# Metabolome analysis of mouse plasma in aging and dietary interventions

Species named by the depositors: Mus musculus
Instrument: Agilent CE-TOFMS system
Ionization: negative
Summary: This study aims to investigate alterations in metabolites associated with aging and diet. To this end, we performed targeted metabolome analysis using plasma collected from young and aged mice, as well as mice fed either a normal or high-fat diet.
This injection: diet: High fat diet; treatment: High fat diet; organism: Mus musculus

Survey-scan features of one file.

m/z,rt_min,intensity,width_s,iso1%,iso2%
60.954,15.25,2.5e3,11,-,-
131.036,15.25,1.4e3,11,-,-
61.345,15.26,2.0e3,5,-,-
120.977,15.27,2.5e3,5,-,-
122.046,15.28,2.7e3,5,-,-
212.001,15.28,1.9e3,13,-,-
121.746,15.28,1.5e3,12,-,-
124.035,15.29,1.9e3,9,-,-
60.491,15.30,4.2e3,3,-,-
120.472,15.30,3.8e3,6,-,-
120.945,15.31,2.5e3,6,-,-
61.883,15.31,1.4e3,3,-,-
61.395,15.32,1.9e3,6,-,-
92.526,15.33,1.9e3,5,-,-
106.021,15.35,1.7e3,11,-,-
60.822,15.36,2.9e3,7,-,-
61.783,15.36,1.5e3,7,-,-
73.028,15.36,1.4e3,11,-,-
123.993,15.37,1.6e3,11,-,-
60.899,15.38,2.7e3,4,-,-
91.036,15.38,1.5e3,6,-,-
120.172,15.40,7.2e3,4,-,-
120.631,15.40,3.4e3,5,-,-
118.065,15.40,1.9e3,8,-,-
118.400,15.40,1.8e3,5,-,-
144.995,15.41,2.3e3,189,-,-
61.290,15.41,2.1e3,5,-,-
119.886,15.42,7.4e3,7,-,-
60.166,15.42,7.2e3,7,-,-
60.238,15.42,5.9e3,7,-,-
120.984,15.42,2.5e3,7,-,-
194.984,15.42,2.1e3,9,-,-
150.048,15.42,1.7e3,13,-,-
58.941,15.43,4.5e3,10,-,-
121.714,15.43,1.4e3,6,-,-
60.754,15.45,3.0e3,3,-,-
152.059,15.45,1.8e3,47,-,-
120.715,15.46,3.1e3,6,-,-
123.993,15.46,1.7e3,8,-,-
61.545,15.46,1.7e3,6,-,-
60.954,15.47,2.4e3,8,-,-
121.771,15.47,1.5e3,5,-,-
682.021,15.47,1.4e3,6,-,-
121.195,15.48,2.4e3,7,-,-
121.342,15.48,2.0e3,9,-,-
94.991,15.48,1.8e3,35,-,-
118.729,15.49,1.6e3,6,-,-
121.656,15.49,1.5e3,5,-,-
92.314,15.50,3.4e3,9,-,-
118.236,15.50,2.0e3,7,-,-
118.122,15.50,1.9e3,7,-,-
134.043,15.52,2.6e3,10,-,-
58.816,15.53,4.0e3,3,-,-
72.995,15.53,1.5e3,71,-,-
106.021,15.55,1.8e3,7,-,-
119.981,15.56,6.2e3,6,-,-
120.274,15.56,5.2e3,5,-,-
58.625,15.56,3.9e3,9,-,-
60.645,15.56,3.4e3,9,-,-
118.185,15.56,1.8e3,7,-,-
120.172,15.57,7.4e3,6,-,-
132.029,15.57,1.9e3,10,-,-
121.547,15.57,1.6e3,7,-,-
60.401,15.58,4.8e3,5,-,-
61.308,15.58,2.0e3,3,-,-
60.862,15.59,2.7e3,5,-,-
279.050,15.59,2.1e3,11,-,-
118.387,15.59,1.9e3,6,-,-
121.669,15.59,1.5e3,10,-,-
194.989,15.60,2.2e3,8,-,-
92.291,15.61,4.0e3,5,-,-
92.582,15.61,2.0e3,4,-,-
118.603,15.61,1.8e3,9,-,-
61.572,15.61,1.7e3,5,-,-
61.618,15.61,1.6e3,7,-,-
61.094,15.63,3.0e3,5,-,-
134.047,15.65,2.7e3,5,-,-
89.024,15.65,1.9e3,21,-,-
77.999,15.66,3.7e3,8,-,-
60.663,15.66,3.4e3,5,-,-
60.166,15.67,7.0e3,20,-,-
60.184,15.68,6.7e3,18,-,-
60.672,15.68,3.3e3,6,-,-
118.640,15.68,1.8e3,9,-,-
120.663,15.69,3.4e3,4,-,-
194.983,15.69,2.4e3,10,-,-
92.660,15.69,1.5e3,5,-,-
61.217,15.70,2.3e3,4,-,-
152.063,15.70,1.8e3,9,-,-
77.023,15.70,1.5e3,19,-,-
60.645,15.71,3.4e3,5,-,-
117.055,15.71,2.9e3,19,-,-
120.172,15.73,7.2e3,7,-,-
58.695,15.73,4.0e3,5,-,-
60.618,15.73,3.4e3,9,-,-
60.640,15.77,3.3e3,5,-,-
120.798,15.77,2.9e3,8,-,-
121.227,15.77,2.2e3,5,-,-
92.526,15.77,2.0e3,7,-,-
121.663,15.77,1.4e3,6,-,-
60.437,15.78,4.5e3,5,-,-
89.027,15.78,1.7e3,11,-,-
118.850,15.78,1.6e3,3,-,-
58.860,15.79,4.2e3,7,-,-
58.909,15.79,4.0e3,5,-,-
58.633,15.79,3.8e3,6,-,-
92.313,15.80,3.3e3,5,-,-
121.143,15.80,2.9e3,6,-,-
60.844,15.80,2.6e3,5,-,-
92.407,15.82,2.7e3,6,-,-
121.617,15.82,1.7e3,9,-,-
60.790,15.84,3.0e3,9,-,-
194.989,15.84,2.5e3,35,-,-
92.605,15.84,1.8e3,7,-,-
58.838,15.86,4.0e3,5,-,-
61.856,15.87,1.4e3,7,-,-
134.044,15.88,2.8e3,33,-,-
120.869,15.88,2.5e3,3,-,-
120.945,15.89,2.5e3,7,-,-
118.425,15.89,1.9e3,14,-,-
61.701,15.89,1.5e3,5,-,-
121.496,15.90,1.8e3,7,-,-
59.931,15.91,7.8e3,6,-,-
92.218,15.91,4.2e3,6,-,-
121.432,15.91,1.9e3,5,-,-
120.600,15.92,3.6e3,6,-,-
106.021,15.92,1.6e3,5,-,-
60.364,15.94,4.8e3,3,-,-
92.313,15.94,3.3e3,5,-,-
118.463,15.95,1.9e3,7,-,-
117.934,15.96,1.4e3,5,-,-
92.447,15.97,2.5e3,5,-,-
118.362,15.97,2.1e3,9,-,-
94.992,15.98,1.8e3,13,-,-
121.637,15.98,1.6e3,8,-,-
119.853,15.99,8.3e3,5,-,-
92.190,15.99,4.8e3,10,-,-
60.491,15.99,4.2e3,8,-,-
118.717,15.99,1.8e3,3,-,-
123.992,16.02,1.9e3,49,-,-
89.027,16.04,1.5e3,5,-,-
120.849,16.05,2.6e3,5,-,-
61.554,16.05,1.6e3,5,-,-
119.936,16.07,6.8e3,3,-,-
163.027,16.07,2.6e3,11,-,-
91.036,16.07,2.1e3,12,-,-
106.021,16.08,2.0e3,7,-,-
61.290,16.09,2.1e3,5,-,-
167.019,16.10,3.3e3,12,-,-
60.736,16.11,3.2e3,5,-,-
118.971,16.11,1.7e3,5,-,-
89.024,16.12,1.9e3,5,-,-
61.778,16.12,1.4e3,5,-,-
61.094,16.14,2.9e3,6,-,-
121.201,16.14,2.2e3,4,-,-
121.701,16.14,1.5e3,5,-,-
122.036,16.15,2.5e3,5,-,-
137.042,16.15,2.4e3,12,-,-
61.217,16.15,2.2e3,4,-,-
92.604,16.15,1.6e3,5,-,-
179.015,16.16,3.1e3,6,-,-
60.817,16.16,2.8e3,9,-,-
120.907,16.16,2.5e3,9,-,-
61.559,16.16,1.7e3,5,-,-
77.022,16.16,1.5e3,7,-,-
94.992,16.17,1.7e3,6,-,-
92.224,16.18,4.4e3,5,-,-
60.405,16.19,4.6e3,4,-,-
118.603,16.19,1.6e3,5,-,-
60.383,16.20,4.6e3,4,-,-
120.478,16.21,4.2e3,7,-,-
60.926,16.21,2.6e3,10,-,-
61.608,16.21,1.7e3,9,-,-
61.527,16.21,1.6e3,7,-,-
61.691,16.21,1.6e3,7,-,-
60.591,16.22,3.6e3,5,-,-
118.223,16.22,2.0e3,5,-,-
60.726,16.24,3.2e3,4,-,-
61.190,16.24,2.3e3,8,-,-
73.030,16.24,1.5e3,129,-,-
150.048,16.24,1.4e3,9,-,-
89.027,16.25,1.7e3,29,-,-
61.641,16.27,1.6e3,6,-,-
137.047,16.28,2.1e3,150,-,-
682.025,16.28,1.6e3,75,-,-
92.638,16.28,1.5e3,8,-,-
60.790,16.29,2.9e3,5,-,-
62.025,16.29,2.5e3,9,-,-
65.999,16.29,1.8e3,11,-,-
106.025,16.29,1.7e3,11,-,-
294.982,16.30,2.0e3,130,-,-
124.035,16.30,1.9e3,19,-,-
61.413,16.30,1.9e3,7,-,-
119.835,16.31,8.0e3,9,-,-
60.428,16.33,4.5e3,5,-,-
60.890,16.33,2.5e3,9,-,-
121.560,16.33,1.6e3,5,-,-
682.016,16.33,1.6e3,3,-,-
150.048,16.33,1.4e3,9,-,-
60.391,16.34,4.8e3,5,-,-
121.470,16.35,1.8e3,7,-,-
123.993,16.36,1.7e3,11,-,-
62.061,16.36,1.3e3,6,-,-
58.971,16.37,4.1e3,7,-,-
61.509,16.38,1.8e3,9,-,-
682.031,16.38,1.6e3,6,-,-
122.041,16.40,2.7e3,5,-,-
120.868,16.40,2.7e3,5,-,-
118.399,16.40,2.0e3,7,-,-
146.044,16.41,5.7e3,13,12,-
119.873,16.43,7.5e3,4,-,-
58.905,16.43,3.9e3,3,-,-
60.609,16.43,3.4e3,5,-,-
118.324,16.43,2.0e3,4,-,-
92.627,16.43,1.5e3,7,-,-
92.649,16.44,1.5e3,9,-,-
61.755,16.44,1.4e3,3,-,-
60.143,16.46,7.3e3,6,-,-
91.037,16.46,2.3e3,9,-,-
61.947,16.46,1.4e3,8,-,-
60.849,16.47,2.7e3,8,-,-
61.349,16.47,2.0e3,4,-,-
194.989,16.48,2.3e3,4,-,-
61.673,16.48,1.6e3,6,-,-
119.974,16.49,6.6e3,5,-,-
94.016,16.49,4.8e3,87,-,-
58.642,16.49,3.9e3,5,-,-
124.035,16.49,1.7e3,7,-,-
682.020,16.49,1.4e3,7,-,-
58.713,16.50,4.0e3,4,-,-
92.313,16.50,3.4e3,5,-,-
72.995,16.50,1.4e3,41,-,-
106.021,16.51,1.9e3,13,-,-
61.892,16.53,1.5e3,9,-,-
134.044,16.54,2.8e3,45,-,-
61.559,16.54,1.7e3,5,-,-
121.701,16.56,1.5e3,7,-,-
106.025,16.57,1.7e3,6,-,-
682.021,16.58,1.5e3,19,-,-
61.957,16.59,1.4e3,9,-,-
120.869,16.60,2.5e3,4,-,-
120.958,16.60,2.5e3,9,-,-
89.024,16.60,1.7e3,9,-,-
123.993,16.63,1.8e3,10,-,-
60.813,16.64,2.8e3,5,-,-
61.545,16.64,1.7e3,11,-,-
61.326,16.65,2.1e3,5,-,-
58.802,16.66,4.1e3,5,-,-
61.117,16.66,2.6e3,11,-,-
92.302,16.67,3.4e3,5,-,-
61.627,16.68,1.6e3,8,-,-
121.663,16.68,1.5e3,6,-,-
65.998,16.68,1.3e3,16,-,-
62.027,16.69,2.3e3,3,-,-
119.962,16.70,6.7e3,9,-,-
106.025,16.70,1.8e3,6,-,-
121.714,16.70,1.5e3,6,-,-
61.482,16.71,1.8e3,5,-,-
61.408,16.73,1.8e3,4,-,-
118.692,16.73,1.8e3,7,-,-
59.891,16.74,8.5e3,5,-,-
61.595,16.74,1.6e3,6,-,-
58.967,16.76,4.5e3,6,-,-
121.142,16.76,2.8e3,7,-,-
196.046,16.76,2.4e3,10,-,-
121.278,16.76,2.0e3,8,-,-
106.021,16.76,1.8e3,13,-,-
117.984,16.76,1.6e3,3,-,-
91.037,16.77,2.9e3,3,-,-
58.937,16.78,4.5e3,7,-,-
61.335,16.78,2.0e3,9,-,-
256.049,16.78,1.8e3,13,-,-
389.105,16.79,2.4e3,11,-,-
89.026,16.79,1.8e3,25,-,-
61.445,16.79,1.8e3,5,-,-
61.313,16.80,2.1e3,4,-,-
150.048,16.80,1.6e3,36,-,-
195.048,16.83,3.1e3,9,-,-
122.975,16.83,2.5e3,11,-,-
124.040,16.83,1.7e3,6,-,-
72.997,16.83,1.6e3,13,-,-
194.988,16.84,2.7e3,23,-,-
106.025,16.85,1.7e3,5,-,-
118.470,16.86,1.9e3,5,-,-
61.947,16.86,1.4e3,6,-,-
60.120,16.87,8.6e3,9,-,-
195.052,16.87,2.4e3,3,-,-
58.941,16.88,4.5e3,11,-,-
120.408,16.88,4.3e3,7,-,-
120.990,16.88,2.5e3,11,-,-
120.172,16.89,7.4e3,5,-,-
61.089,16.89,3.1e3,9,-,-
92.268,16.90,3.7e3,7,-,-
60.935,16.90,2.4e3,7,-,-
92.224,16.92,4.4e3,7,-,-
118.907,16.93,1.6e3,11,-,-
59.954,16.94,7.3e3,5,-,-
117.958,16.94,1.5e3,4,-,-
682.023,16.94,1.4e3,14,-,-
121.335,16.95,2.0e3,4,-,-
118.009,16.96,1.8e3,10,-,-
121.541,16.96,1.6e3,9,-,-
61.773,16.99,1.4e3,7,-,-
233.069,17.00,4.5e3,9,15,-
120.542,17.00,3.7e3,7,-,-
61.172,17.00,2.3e3,5,-,-
231.209,17.00,2.2e3,14,-,-
92.660,17.00,1.6e3,3,-,-
121.304,17.02,2.0e3,11,-,-
58.731,17.03,4.3e3,8,-,-
231.254,17.03,1.5e3,7,-,-
61.737,17.04,1.4e3,5,-,-
60.166,17.05,6.8e3,9,-,-
58.624,17.06,3.7e3,7,-,-
60.581,17.06,3.4e3,4,-,-
233.064,17.07,5.0e3,9,-,-
92.341,17.07,3.2e3,7,-,-
120.562,17.08,3.5e3,4,-,-
121.508,17.08,1.8e3,5,-,-
118.755,17.08,1.6e3,7,-,-
61.113,17.09,2.6e3,3,-,-
121.534,17.09,1.7e3,5,-,-
92.291,17.10,3.5e3,7,-,-
89.024,17.10,1.7e3,5,-,-
120.408,17.12,4.5e3,7,-,-
120.856,17.12,2.7e3,5,-,-
58.483,17.12,1.9e3,7,-,-
118.983,17.12,1.8e3,3,-,-
150.043,17.12,1.3e3,3,-,-
62.028,17.13,2.4e3,13,-,-
61.445,17.13,1.8e3,4,-,-
194.989,17.14,2.1e3,3,-,-
94.992,17.14,2.0e3,33,-,-
118.046,17.14,1.8e3,5,-,-
152.059,17.14,1.8e3,160,-,-
344.977,17.14,1.4e3,24,-,-
61.664,17.15,1.5e3,5,-,-
94.016,17.16,4.6e3,32,-,-
134.043,17.16,2.8e3,30,-,-
122.041,17.17,2.7e3,9,-,-
194.984,17.17,2.5e3,3,-,-
120.357,17.20,4.5e3,3,-,-
61.108,17.22,3.0e3,7,-,-
89.025,17.22,1.7e3,18,-,-
121.797,17.22,1.4e3,7,-,-
92.335,17.23,3.2e3,7,-,-
118.679,17.23,1.7e3,6,-,-
118.856,17.23,1.6e3,6,-,-
121.618,17.24,1.5e3,5,-,-
58.718,17.25,4.1e3,6,-,-
120.683,17.26,3.3e3,7,-,-
61.117,17.26,2.6e3,5,-,-
60.184,17.27,6.7e3,31,-,-
124.035,17.27,2.1e3,29,-,-
59.959,17.28,7.2e3,4,-,-
92.191,17.28,5.6e3,4,-,-
94.018,17.29,4.2e3,5,-,-
124.040,17.29,1.8e3,9,-,-
61.555,17.30,1.7e3,3,-,-
150.048,17.30,1.6e3,15,-,-
58.972,17.32,4.3e3,7,-,-
191.020,17.33,1.8e3,17,-,-
60.536,17.34,3.8e3,9,-,-
123.990,17.34,1.6e3,10,-,-
60.396,17.35,4.6e3,7,-,-
77.023,17.36,2.0e3,10,-,-
60.112,17.37,8.6e3,5,-,-
60.718,17.37,3.1e3,7,-,-
92.486,17.37,2.2e3,5,-,-
106.025,17.37,1.8e3,9,-,-
94.015,17.38,4.3e3,9,-,-
121.804,17.38,1.4e3,5,-,-
92.626,17.39,1.6e3,4,-,-
59.927,17.41,7.8e3,9,-,-
121.406,17.41,1.9e3,6,-,-
72.997,17.42,1.3e3,7,-,-
60.166,17.43,6.8e3,16,-,-
62.027,17.45,2.6e3,7,-,-
194.989,17.45,2.4e3,5,-,-
118.641,17.45,1.8e3,7,-,-
119.988,17.46,6.4e3,6,-,-
120.319,17.46,4.8e3,6,-,-
123.993,17.46,1.8e3,6,-,-
118.933,17.46,1.7e3,15,-,-
61.691,17.46,1.5e3,17,-,-
59.886,17.47,8.6e3,7,-,-
60.459,17.47,4.1e3,6,-,-
92.536,17.47,2.0e3,4,-,-
61.545,17.47,1.6e3,6,-,-
94.018,17.48,4.0e3,8,-,-
92.269,17.48,3.8e3,5,-,-
118.337,17.53,1.9e3,8,-,-
65.998,17.53,1.4e3,5,-,-
61.513,17.54,1.9e3,4,-,-
61.678,17.54,1.5e3,7,-,-
122.036,17.55,2.6e3,5,-,-
124.035,17.55,2.1e3,19,-,-
121.419,17.55,1.8e3,9,-,-
92.660,17.57,1.6e3,5,-,-
60.654,17.58,3.3e3,7,-,-
